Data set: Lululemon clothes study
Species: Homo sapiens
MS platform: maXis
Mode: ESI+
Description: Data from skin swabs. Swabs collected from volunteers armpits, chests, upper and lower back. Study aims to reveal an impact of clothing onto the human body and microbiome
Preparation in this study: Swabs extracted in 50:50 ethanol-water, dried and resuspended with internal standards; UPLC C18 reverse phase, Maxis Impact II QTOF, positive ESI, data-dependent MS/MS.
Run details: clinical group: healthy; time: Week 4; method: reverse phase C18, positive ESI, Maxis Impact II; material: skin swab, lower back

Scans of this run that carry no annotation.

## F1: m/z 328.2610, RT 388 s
strong (>30%): 328.262
medium (5-30%): 85.066 90.052 125.127 149.097 159.010 159.112 165.129 173.095 177.002 195.054 199.038 242.180 280.234 283.165 285.142 291.149 291.234 294.212 309.914 311.121 311.227 311.258

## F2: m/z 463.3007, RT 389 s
strong (>30%): 463.301
medium (5-30%): 89.063 101.058 121.068 133.083 183.057 183.221 197.081 198.993 234.229 243.142 265.170 283.172 286.266 301.173 309.192 317.214 334.216 337.169 337.233 345.201 373.717 385.296 394.222 395.294 403.169 403.225 461.287

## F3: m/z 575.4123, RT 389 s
strong (>30%): 575.411
medium (5-30%): 119.091 163.081 166.090 181.082 203.107 213.162 221.117 257.156 275.156 291.153 293.171 322.653 323.089 365.101 379.226 391.108 395.318 404.241 415.331 447.279 469.345 476.951 508.164 529.354 538.220 573.339 573.390

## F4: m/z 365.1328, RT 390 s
strong (>30%): 251.118 256.174 317.199 363.245 365.136
medium (5-30%): 99.082 127.110 181.122 210.114 219.069 223.939 245.058 247.133 257.038 283.155 293.215 301.125 322.699 350.185 362.268 363.197

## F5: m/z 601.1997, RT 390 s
strong (>30%): 601.204
medium (5-30%): 95.085 111.083 177.111 181.125 233.077 249.165 255.085 255.155 267.148 269.134 283.173 286.172 314.206 330.234 381.091 382.097 401.232 433.177 479.161
weak (<5%): 233.118 266.326 374.179 416.216 554.432 577.332 582.412 584.469

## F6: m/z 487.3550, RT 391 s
strong (>30%): 487.357
medium (5-30%): 105.069 117.141 121.103 127.155 133.087 169.099 202.143 205.124 211.099 234.955 257.268 261.125 294.260 311.202 330.216 331.175 343.221 350.863 351.203 367.293 373.221 384.211 407.330 453.403 465.143 479.311 485.340

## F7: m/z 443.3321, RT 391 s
strong (>30%): 443.335
medium (5-30%): 85.102 89.061 97.066 107.104 121.107 133.061 149.075 161.103 177.164 179.101 197.118 211.198 221.135 225.157 226.132 233.197 234.110 318.186 319.153 338.742 351.710 409.358 419.174 421.764 427.349 437.195 438.190

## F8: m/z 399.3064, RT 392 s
strong (>30%): 399.305
medium (5-30%): 113.132 119.084 125.095 151.070 151.099 203.018 209.104 211.131 227.073 239.115 245.229 285.182 287.085 292.993 307.188 324.131 326.124 341.220 348.178 354.318 373.205 374.190 379.149 382.261 390.104 397.160 397.293

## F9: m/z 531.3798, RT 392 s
strong (>30%): 531.383
medium (5-30%): 204.095 242.272 251.130 264.058 336.951 378.203 384.746 413.266 528.346 529.348
weak (<5%): 108.085 117.089 124.050 173.134 189.038 233.078 237.093 248.204 285.259 342.910 363.208 372.078 421.285 471.287 483.343 497.424 497.837

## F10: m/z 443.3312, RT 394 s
strong (>30%): 443.334
medium (5-30%): 83.045 89.059 95.054 97.052 113.132 125.055 147.114 199.091 283.151 327.669 345.204 363.300 378.192 419.160 425.331 433.732 441.316
weak (<5%): 123.121 245.126 301.138 331.179 333.048 409.281 413.223 425.173 426.525 427.356

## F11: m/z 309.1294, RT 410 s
strong (>30%): 309.131
weak (<5%): 83.049 95.085 109.025 127.081 144.106 150.081 165.168 169.122 173.100 184.886 191.141 213.162 233.033 237.885 251.027 251.138 255.178 257.313 267.159 277.212 290.990 291.197 306.046 307.144 307.192 307.205 307.223

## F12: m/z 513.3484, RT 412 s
strong (>30%): 513.356
medium (5-30%): 89.057 90.060 99.046 168.142 175.103 186.128 201.154 242.283 251.053 277.143 291.150 311.262 315.129 327.205 332.036 342.215 369.244 387.220 396.258 405.356 411.288 453.299 454.346 455.127 468.328 511.333 511.434

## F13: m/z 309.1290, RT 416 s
strong (>30%): 309.129
medium (5-30%): 109.079 149.131 217.273 231.216 259.212 277.096 277.239 284.941 307.144 307.176 307.221
weak (<5%): 179.115 179.139 193.160 196.105 197.194 253.181 261.116 263.099 267.149 274.893 277.212 286.918 293.284

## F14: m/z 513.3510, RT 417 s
strong (>30%): 511.347 511.439 513.353
medium (5-30%): 89.076 125.102 147.114 164.910 175.063 183.214 221.135 222.229 263.186 289.182 300.211 311.140 311.266 314.055 324.696 341.159 344.034 359.224 431.249 440.299 443.188 447.226 453.302 479.356 501.271

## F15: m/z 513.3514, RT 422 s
strong (>30%): 397.276 513.355
medium (5-30%): 99.078 173.152 175.131 198.094 220.099 225.105 233.175 242.220 245.080 255.132 259.165 287.193 311.228 313.235 314.205 347.257 353.175 371.149 397.241 411.286 445.919 455.312 489.162 493.152 497.349 511.334

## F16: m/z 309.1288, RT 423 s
strong (>30%): 309.130
weak (<5%): 95.048 95.087 100.912 111.114 151.114 160.116 164.110 184.896 189.158 210.157 223.090 227.160 241.192 243.213 248.936 249.203 251.235 261.215 270.063 277.207 280.197 290.867 307.154 307.185 307.224 307.259

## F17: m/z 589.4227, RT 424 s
strong (>30%): 589.429
medium (5-30%): 85.101 91.079 99.113 101.058 115.971 127.072 133.084 141.123 165.091 175.115 177.108 233.073 275.133 287.190 291.224 324.835 330.310 335.276 357.237 364.185 398.329 408.247 439.350 505.326 547.314 556.296 587.386

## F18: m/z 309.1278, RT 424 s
strong (>30%): 309.130
medium (5-30%): 191.188
weak (<5%): 99.044 105.073 110.102 113.090 144.962 149.126 154.863 167.139 188.146 198.886 218.848 221.146 241.007 258.954 273.102 276.830 277.215 290.891 301.917 304.921 305.965 306.355 307.158 307.220 307.329

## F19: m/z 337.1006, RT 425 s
strong (>30%): 337.104
medium (5-30%): 147.124 163.109 225.192 230.928 280.120 280.157 288.200 291.153 311.870 312.757 315.128 319.267 321.323 335.086 335.181 335.231 335.258
weak (<5%): 162.146 277.132

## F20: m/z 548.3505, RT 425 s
strong (>30%): 545.370 548.354
medium (5-30%): 93.074 177.108 189.131 217.120 254.112 261.112 278.107 286.186 290.154 298.347 330.245 333.186 377.215 424.008 439.162 439.250 463.268 483.379 509.979 524.705 525.275 534.010 537.375 545.402 546.346 546.404

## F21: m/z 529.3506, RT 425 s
strong (>30%): 526.339 526.840 527.334 529.344
medium (5-30%): 87.044 177.060 177.087 199.133 211.094 240.136 286.317 289.151 294.045 305.244 313.190 329.160 330.209 330.256 334.219 355.189 355.227 377.209 381.737 449.257 503.305 509.399 526.956 527.832

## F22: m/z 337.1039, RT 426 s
strong (>30%): 337.103
medium (5-30%): 91.980 105.040 147.129 210.964 263.057 282.984 283.276 319.242 335.021 335.182 335.257 335.295

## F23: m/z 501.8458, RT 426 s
strong (>30%): 85.101 86.105 102.068 125.138 133.087 135.083 176.134 177.110 210.114 232.131 240.151 241.131 241.248 276.155 283.172 289.164 298.181 333.183 341.283 395.227 463.256 469.362 493.330 493.831 494.334 499.720

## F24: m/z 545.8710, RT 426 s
strong (>30%): 121.070 133.098 147.114 149.055 159.143 180.076 183.111 197.232 233.066 237.069 243.173 304.157 329.204 330.737 333.194 334.759 337.114 344.225 401.200 403.253 427.308 439.760 500.308 525.376 533.647 543.386 544.358 545.876

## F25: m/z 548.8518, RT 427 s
strong (>30%): 151.070 203.016 233.078 239.162 267.233 283.259 296.334 298.340 303.202 305.199 311.153 327.129 337.104 349.205 369.743 409.117 410.266 431.234 471.332 482.312 497.825 499.270 511.375 513.345 529.346 545.394 545.908 546.397

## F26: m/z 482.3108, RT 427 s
strong (>30%): 482.315
medium (5-30%): 89.062 127.151 133.088 160.977 177.102 178.117 197.221 227.059 233.071 247.105 261.132 289.162 295.091 298.168 311.220 327.054 331.180 343.078 373.714 377.222 421.152 421.246 471.329 471.823 479.329 479.801 480.342

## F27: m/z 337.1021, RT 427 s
strong (>30%): 335.255 337.106
medium (5-30%): 109.106 188.149 229.013 231.049 263.086 272.083 277.215 296.156 299.245 335.179

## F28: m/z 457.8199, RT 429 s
strong (>30%): 95.052 95.086 109.065 114.128 127.111 133.084 144.075 173.082 177.111 189.038 190.174 265.117 275.025 277.093 283.177 286.213 313.187 343.144 348.730 352.200 369.304 379.232 401.743 427.296 435.270 441.060 455.316 457.820

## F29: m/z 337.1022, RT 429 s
strong (>30%): 337.104
medium (5-30%): 195.174 231.007 245.205 252.133 265.089 283.263 291.187 295.156 321.199 335.215 335.251 335.277

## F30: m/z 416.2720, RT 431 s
strong (>30%): 414.318 416.275
medium (5-30%): 89.054 125.098 135.090 137.135 139.112 153.126 155.106 221.129 233.069 243.133 243.167 305.161 307.165 309.189 329.200 341.258 344.828 348.071 366.412 369.261 387.239 393.242 402.274 405.287 413.689 413.766

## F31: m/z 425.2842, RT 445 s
strong (>30%): 425.287
medium (5-30%): 269.151 280.230 298.250 299.169 325.237 348.309 355.132 381.713 397.241 408.794 409.185 414.240 423.201 423.304 423.402
weak (<5%): 231.085 234.229 418.120

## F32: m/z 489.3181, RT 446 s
strong (>30%): 489.322
medium (5-30%): 85.104 89.059 90.066 119.093 133.086 189.055 211.118 221.133 232.119 257.234 325.270 349.240 360.225 373.711 374.211 375.206 384.743 401.249 404.002 405.360 423.247 459.147 478.837 484.077 486.824 487.337 487.347

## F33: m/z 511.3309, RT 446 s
strong (>30%): 511.334
medium (5-30%): 89.055 123.039 133.086 155.173 158.962 174.995 177.117 263.083 265.171 283.179 395.727 412.253 415.275 415.312 427.342 429.279 441.239 443.154 447.272 455.318 464.264 467.350 478.363 494.548 495.336 496.285 509.335

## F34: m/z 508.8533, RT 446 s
strong (>30%): 85.103 147.119 155.164 162.992 191.125 232.095 269.227 284.182 309.179 325.274 369.235 371.262 377.225 380.241 381.279 386.241 388.876 395.731 427.342 460.804 491.355 493.414 493.760 500.843 507.304

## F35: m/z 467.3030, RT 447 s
strong (>30%): 467.308
medium (5-30%): 85.103 89.060 97.102 107.069 111.112 113.139 127.152 133.087 177.110 183.106 188.103 211.242 261.107 299.293 305.155 326.784 333.682 351.198 351.704 383.709 416.278 431.357 437.229 456.321 456.815 464.303 465.330

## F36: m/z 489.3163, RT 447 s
strong (>30%): 489.318
medium (5-30%): 83.086 89.057 133.085 135.090 178.056 178.109 188.103 221.114 232.131 240.924 255.267 265.170 283.246 323.097 326.259 334.191 347.151 376.739 385.263 443.162 478.826 479.378 480.329 481.277 486.316 486.494 487.320

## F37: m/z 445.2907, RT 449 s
strong (>30%): 81.061 87.045 133.086 177.116 178.122 184.891 214.178 217.981 242.850 293.878 299.341 329.150 329.963 337.015 391.184 394.258 402.965 411.348 415.275 433.501 434.485 434.800 434.896 435.303 437.229 442.793 443.328

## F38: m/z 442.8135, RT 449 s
strong (>30%): 89.059 123.117 127.149 133.080 151.097 193.159 227.100 232.131 329.186 333.190 377.218 383.178 389.107 391.172 394.329 418.744 424.448 425.187 427.292 434.298 437.270 441.220

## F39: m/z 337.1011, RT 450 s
strong (>30%): 190.880 325.209 335.131 335.175 335.258
medium (5-30%): 168.026

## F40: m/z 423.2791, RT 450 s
strong (>30%): 107.091 166.093 212.047 237.222 261.042 292.078 319.185 340.287 357.189 367.186 377.086 378.205 382.290 386.984 398.210 405.356 407.254 421.274 423.284
medium (5-30%): 117.089 154.965 203.107 283.179 333.179 378.813 395.204 420.228

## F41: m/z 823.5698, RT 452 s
strong (>30%): 823.574
medium (5-30%): 115.115 251.122 280.908 339.325 347.277 442.868 458.745 537.099 603.358 803.627 820.621
weak (<5%): 167.052 175.126 393.242 396.781 479.303 507.236 593.386 653.353 679.457 699.547 723.488 744.539 747.880 816.994 820.686 821.520

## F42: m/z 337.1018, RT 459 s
strong (>30%): 337.105
medium (5-30%): 198.134 212.898 274.074 335.182 335.255
weak (<5%): 304.084 334.788

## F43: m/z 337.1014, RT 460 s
strong (>30%): 179.014 184.997 255.869 276.828 297.343 300.818 301.205 335.222 335.275
medium (5-30%): 311.312

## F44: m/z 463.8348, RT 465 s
strong (>30%): 81.031 115.113 117.090 140.899 231.198 249.216 267.159 383.316 384.302 441.127 448.321
medium (5-30%): 99.078 102.104 157.114 173.156 197.118 369.266 372.241 383.282 387.240 402.702 406.210 411.259

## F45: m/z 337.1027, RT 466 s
strong (>30%): 337.103
medium (5-30%): 219.088 223.148 276.844 296.139 317.165 333.882

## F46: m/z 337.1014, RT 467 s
strong (>30%): 337.104
medium (5-30%): 207.206 300.856 321.017 335.149

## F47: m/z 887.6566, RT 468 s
strong (>30%): 115.112 173.153 231.194
medium (5-30%): 101.098 116.117 159.128 174.155 175.129 175.160 191.160 193.154 233.179 233.203 249.207 289.237 308.244 347.279 348.265 348.304 349.265 363.270 365.292 402.746 417.327 541.405 579.469 599.433 887.668

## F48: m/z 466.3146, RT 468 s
strong (>30%): 466.321
medium (5-30%): 81.030 115.110 117.076 127.153 173.152 174.159 180.993 214.154 223.073 243.182 273.171 290.240 305.182 307.116 313.194 336.930 389.272 430.285 447.320 463.320 463.813 464.440
weak (<5%): 217.049 231.221 452.386

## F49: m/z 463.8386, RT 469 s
strong (>30%): 101.094 115.119 173.152 175.129 214.154 215.123 220.960 231.197 250.210 271.148 272.155 349.276 373.798 383.318 384.309 384.348 429.307
medium (5-30%): 124.117 215.158 295.053 331.216

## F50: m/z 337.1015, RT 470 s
strong (>30%): 337.104
medium (5-30%): 86.061 168.944 195.143 200.866 215.071 225.020 226.054 226.108 230.187 230.925 248.277 283.209 300.804 312.842 323.953 331.883 335.164
weak (<5%): 316.148 320.194 335.197

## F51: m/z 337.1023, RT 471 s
strong (>30%): 337.105
medium (5-30%): 96.927 181.160 189.096 204.147 209.111 247.021 300.888 301.209 321.310 335.191
weak (<5%): 216.206 286.136
